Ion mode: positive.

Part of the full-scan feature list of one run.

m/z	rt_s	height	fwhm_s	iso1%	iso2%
592.218	919	7.2e1	4	-	-
568.159	919	6.2e1	3	-	-
563.493	919	3.1e1	8	-	-
515.333	919	2.9e1	4	-	-
597.587	919	2.5e1	9	-	-
494.440	919	2.5e1	4	-	-
113.967	919	2.2e1	10	-	-
538.501	919	6.0e1	10	-	-
165.990	919	4.2e1	9	-	-
928.186	919	1.6e1	3	-	-
778.486	919	1.4e1	5	-	-
765.407	920	2.9e1	7	-	-
561.479	920	2.3e1	3	-	-
794.524	920	2.1e1	6	-	-
639.609	920	1.7e1	5	-	-
427.279	920	7.8e1	5	-	-
614.523	920	2.5e1	7	-	-
633.561	920	2.1e1	4	-	-
640.531	920	1.7e1	5	-	-
552.507	921	5.8e1	5	-	-
646.575	921	3.7e1	18	-	-
144.985	921	6.6e1	56	-	-
554.527	921	5.5e1	6	-	-
482.433	921	2.5e1	6	-	-
628.523	921	2.3e1	4	-	-
605.533	921	2.1e1	4	-	-
715.155	921	1.8e1	5	-	-
456.430	921	1.6e1	5	-	-
536.483	922	6.4e1	43	-	-
574.492	922	4.1e1	8	-	-
632.555	922	3.5e1	5	-	-
595.549	922	2.7e1	5	-	-
504.433	922	1.8e1	6	-	-
548.486	922	5.6e1	18	-	-
564.514	922	5.5e1	6	50	-
186.980	922	5.4e1	6	-	-
165.994	922	3.8e1	5	-	-
647.585	922	2.3e1	7	-	-
523.474	922	2.3e1	10	-	-
758.487	922	2.1e1	7	-	-
243.879	923	6.0e1	15	-	-
606.548	923	4.5e1	3	-	-
558.473	923	2.6e1	5	-	-
592.539	923	5.7e1	6	-	-
578.526	923	5.2e1	2	-	-
534.469	923	5.0e1	4	-	-
520.449	923	4.1e1	6	-	-
537.492	923	2.7e1	3	-	-
117.965	923	1.8e1	4	-	-
550.493	924	6.4e1	5	-	-
526.507	924	4.2e1	4	-	-
650.607	924	3.3e1	6	-	-
609.570	924	2.9e1	18	-	-
511.459	924	2.3e1	5	-	-
694.627	924	1.8e1	4	-	-
313.900	924	1.6e1	6	-	-
245.873	924	3.5e1	8	-	-
284.905	924	3.1e1	10	-	-
138.981	924	2.9e1	8	-	-
633.568	924	2.5e1	4	-	-
506.445	924	2.4e1	4	-	-
686.610	924	2.2e1	4	-	-
114.020	924	2.2e1	12	-	-
518.449	924	2.0e1	3	-	-
927.160	924	2.0e1	6	-	-
136.023	924	1.4e1	4	-	-
413.295	925	7.0e1	3	-	-
620.570	925	4.7e1	7	-	-
508.451	925	3.7e1	6	-	-
497.473	925	1.8e1	6	-	-
117.970	925	1.8e1	4	-	-
585.459	925	1.4e1	3	-	-
634.581	925	4.6e1	15	-	-
541.529	925	2.2e1	9	-	-
113.519	925	1.7e1	5	-	-
101.968	925	1.4e1	6	-	-
101.076	926	6.4e1	30	-	-
369.277	926	4.9e1	3	-	-
581.539	926	3.4e1	3	-	-
593.538	926	3.3e1	7	-	-
498.468	926	3.0e1	6	-	-
535.474	926	2.8e1	11	-	-
526.495	926	4.9e1	4	-	-
602.517	926	3.5e1	4	-	-
658.578	926	3.4e1	9	-	-
827.434	926	1.8e1	3	-	-
928.162	926	1.7e1	6	-	-
244.875	926	1.5e1	10	-	-
616.539	927	4.6e1	5	-	-
674.608	927	3.5e1	6	-	-
619.554	927	2.7e1	8	-	-
158.965	927	2.0e1	3	-	-
301.142	927	1.5e1	7	-	-
606.554	927	6.5e1	5	-	-
636.594	927	4.7e1	3	-	-
223.985	927	4.2e1	22	-	-
512.487	927	4.1e1	4	-	-
494.440	927	2.8e1	5	-	-
603.528	927	2.6e1	6	-	-
465.234	927	1.6e1	5	-	-
